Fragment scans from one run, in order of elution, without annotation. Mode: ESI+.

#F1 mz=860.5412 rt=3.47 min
184.0711 = 203, 677.4705 = 1142, 777.4604 = 123, 801.4620 = 1982, 824.5797 = 94, 842.5797 = 699, 857.7522 = 186, 860.5369 = 9999

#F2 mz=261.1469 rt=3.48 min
98.9752 = 9999, 99.9780 = 3180, 140.0048 = 2973, 140.9639 = 383, 141.0033 = 1149, 158.9928 = 1831, 159.0309 = 9069, 160.0363 = 3469, 178.9639 = 863, 200.0576 = 1826, 203.0615 = 460, 219.0229 = 1910, 261.1508 = 522

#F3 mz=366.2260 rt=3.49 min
88.0761 = 5854, 88.1131 = 9999, 279.1010 = 454, 334.2796 = 426, 366.2266 = 2040

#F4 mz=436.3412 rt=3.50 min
57.0762 = 576, 113.1316 = 180, 121.0271 = 186, 149.0235 = 5629, 167.0339 = 908, 184.0768 = 230, 261.1569 = 274, 279.1582 = 779, 363.1718 = 807, 391.2861 = 3579, 401.3490 = 679, 419.3721 = 521, 436.3468 = 9999

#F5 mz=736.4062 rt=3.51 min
100.1111 = 1594, 184.0722 = 372, 219.1697 = 217, 581.2809 = 573, 637.3378 = 4074, 677.0984 = 190, 677.3759 = 285, 736.4117 = 9999

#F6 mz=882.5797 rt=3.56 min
184.0716 = 1062, 648.4231 = 124, 658.4424 = 229, 660.4198 = 166, 699.5046 = 80, 736.4926 = 304, 754.5015 = 206, 756.4858 = 188, 822.4779 = 77, 823.5154 = 457, 828.5457 = 168, 838.5901 = 146, 846.5584 = 913, 864.5746 = 2514, 882.5829 = 9999

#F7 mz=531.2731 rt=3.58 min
119.0850 = 5873, 133.0649 = 1603, 235.1478 = 623, 243.1015 = 353, 263.1251 = 286, 307.1175 = 472, 397.2005 = 896, 411.1792 = 442, 531.2733 = 9999

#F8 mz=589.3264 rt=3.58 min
59.0625 = 2126, 185.0860 = 210, 589.3246 = 9999

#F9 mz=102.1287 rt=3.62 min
58.0666 = 411, 60.0462 = 6142, 60.0819 = 4152, 74.0968 = 246, 102.1277 = 9999

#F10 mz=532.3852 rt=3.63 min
119.0850 = 2230, 120.0884 = 793, 133.0633 = 469, 371.2414 = 3276, 385.2574 = 937, 399.2742 = 939, 413.2874 = 9999, 473.2693 = 568, 532.3799 = 5883

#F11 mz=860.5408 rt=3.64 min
184.0719 = 444, 677.4731 = 1326, 801.4657 = 2197, 806.5692 = 95, 824.5764 = 99, 842.5869 = 1207, 860.5381 = 9999

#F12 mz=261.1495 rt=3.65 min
54.9885 = 1144, 56.9682 = 582, 81.0725 = 1041, 98.9752 = 9999, 99.9788 = 2835, 140.0025 = 6257, 141.0007 = 5953, 145.1019 = 464, 159.0328 = 6459, 160.0366 = 6235, 183.0732 = 1564, 201.0621 = 1640, 205.1203 = 1104

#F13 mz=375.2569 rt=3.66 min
57.0734 = 771, 71.0841 = 956, 71.0919 = 574, 77.0085 = 796, 104.9998 = 3188, 132.9940 = 3214, 151.0039 = 9999, 151.0410 = 1115, 213.1841 = 1325, 214.1878 = 332, 216.9489 = 668, 256.9632 = 2001, 289.9888 = 773, 314.9131 = 806, 344.2763 = 842, 357.2379 = 1715, 358.3003 = 859, 375.2534 = 5054

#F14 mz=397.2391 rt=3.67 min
100.1123 = 273, 119.0843 = 280, 125.0718 = 53, 151.1091 = 117, 155.0293 = 84, 172.9856 = 146, 173.0399 = 270, 279.1213 = 79, 285.1115 = 1476, 285.1370 = 100, 285.1628 = 157, 323.2230 = 128, 337.2430 = 900, 339.1590 = 66, 341.2338 = 292, 355.2490 = 179, 361.1711 = 68, 365.2972 = 219, 365.3135 = 189, 379.3319 = 185, 379.3593 = 115, 397.2360 = 9999

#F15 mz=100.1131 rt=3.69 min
53.0432 = 366, 55.0564 = 9999, 83.0858 = 5688, 100.1123 = 3029

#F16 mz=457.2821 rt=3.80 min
59.0640 = 391, 88.1140 = 252, 155.0285 = 273, 173.0415 = 790, 285.1672 = 501, 289.0959 = 961, 323.2253 = 2160, 337.2401 = 1427, 341.2335 = 574, 345.1614 = 2337, 355.2503 = 679, 397.2652 = 197, 397.2939 = 3098, 401.2229 = 6284, 415.3040 = 806, 457.2841 = 9999

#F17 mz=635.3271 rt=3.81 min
163.1113 = 274, 184.0722 = 80, 219.1721 = 620, 223.0499 = 96, 241.1939 = 75, 250.1756 = 127, 271.2031 = 221, 279.1141 = 260, 335.1823 = 98, 361.0962 = 306, 467.1374 = 743, 517.4277 = 73, 523.1988 = 1401, 579.2604 = 2308, 603.4598 = 106, 618.4437 = 80, 635.3241 = 9999

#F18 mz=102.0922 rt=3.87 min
58.0665 = 697, 60.0465 = 9999, 60.0823 = 5776, 74.0983 = 346, 102.0918 = 4886

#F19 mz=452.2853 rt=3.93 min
89.0594 = 150, 133.0869 = 325, 136.9724 = 76, 164.9668 = 52, 177.1096 = 119, 195.1272 = 68, 239.1485 = 1016, 249.0860 = 142, 250.0932 = 148, 317.1956 = 65, 363.1583 = 420, 381.1739 = 366, 397.1635 = 97, 399.1813 = 505, 399.3237 = 98, 420.3474 = 125, 435.3647 = 519, 452.2831 = 9999

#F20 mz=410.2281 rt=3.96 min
57.0723 = 403, 71.0864 = 404, 108.9586 = 308, 110.9723 = 686, 136.9702 = 1012, 137.9741 = 835, 138.9676 = 9540, 139.9697 = 2179, 164.9655 = 395, 165.9712 = 489, 166.9625 = 6952, 167.9652 = 2387, 182.9767 = 1060, 184.9730 = 9999, 185.9751 = 3823, 296.1172 = 436, 297.0959 = 914, 298.1025 = 2942, 410.2277 = 3161

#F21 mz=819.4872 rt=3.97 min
317.0843 = 376, 413.2350 = 858, 413.2641 = 4101, 429.2083 = 9999, 819.4871 = 2224

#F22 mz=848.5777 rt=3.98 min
184.0723 = 1592, 429.2091 = 139, 665.5089 = 140, 740.4862 = 212, 789.5002 = 200, 830.5673 = 3442, 848.5764 = 9999

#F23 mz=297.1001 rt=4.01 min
57.0710 = 544, 71.0870 = 751, 80.9651 = 1391, 106.9615 = 335, 108.9573 = 330, 108.9779 = 321, 110.9726 = 1654, 136.9719 = 1307, 137.9732 = 941, 138.9681 = 9999, 149.0226 = 1235, 150.0274 = 981, 164.9665 = 489, 166.9620 = 6161, 184.9729 = 4558, 206.0866 = 302, 279.2271 = 352, 280.1596 = 460, 297.1024 = 907

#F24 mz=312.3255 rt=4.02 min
57.0727 = 145, 71.0870 = 134, 78.9683 = 183, 91.0551 = 266, 106.9620 = 83, 108.9780 = 251, 116.1071 = 114, 130.1215 = 80, 136.9718 = 2092, 149.0228 = 402, 164.9665 = 1363, 182.9771 = 1721, 183.9779 = 65, 205.0851 = 93, 295.1024 = 686, 312.3252 = 9999

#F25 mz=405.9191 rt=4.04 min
71.0889 = 523, 85.1013 = 763, 86.0993 = 479, 108.9810 = 431, 123.1191 = 688, 124.9967 = 1387, 136.9723 = 2479, 164.9664 = 5707, 182.9789 = 3564, 184.0725 = 1332, 223.0611 = 309, 237.2301 = 1831, 238.2343 = 1276, 265.1428 = 673, 295.0926 = 710, 295.1929 = 1332, 315.1627 = 9999, 316.1645 = 2113, 317.1780 = 4419, 333.1698 = 3208, 334.1809 = 1889, 335.1936 = 757, 345.8777 = 1153, 353.2819 = 1166, 370.3394 = 796, 388.2173 = 815, 389.3026 = 815, 396.7477 = 1647

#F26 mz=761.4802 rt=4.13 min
179.1058 = 590, 184.0728 = 619, 219.1735 = 9560, 688.3939 = 315, 743.5397 = 1754, 744.4544 = 1049, 761.4822 = 9999

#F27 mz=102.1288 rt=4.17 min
58.0673 = 301, 60.0469 = 9999, 60.0830 = 3386, 74.0975 = 326, 102.1283 = 9584

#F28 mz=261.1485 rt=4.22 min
98.9754 = 9999, 99.9782 = 2580, 139.9994 = 4732, 140.9672 = 438, 141.0044 = 656, 158.9941 = 6373, 159.0319 = 6503, 159.9973 = 2797, 160.0371 = 5259, 177.0403 = 490, 200.0554 = 2084, 201.0231 = 522, 201.0621 = 6529

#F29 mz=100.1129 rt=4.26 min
53.0422 = 540, 55.0566 = 9999, 58.0665 = 307, 83.0866 = 5995, 100.1134 = 2827

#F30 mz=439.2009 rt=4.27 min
57.0726 = 434, 71.0882 = 887, 105.0019 = 427, 113.1319 = 310, 138.9335 = 4938, 168.9427 = 9740, 178.9861 = 1052, 196.9381 = 6664, 214.9488 = 9999, 327.0735 = 3383, 327.0945 = 447, 357.2726 = 424, 407.3471 = 680, 422.3545 = 369, 439.1985 = 3872

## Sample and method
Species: Ovis aries
Run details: material: plasma; dose: medium; treatment: gestational BPA
Data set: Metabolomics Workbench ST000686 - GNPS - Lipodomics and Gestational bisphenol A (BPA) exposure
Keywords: Metabolomics Workbench, ST000686, MS analysis
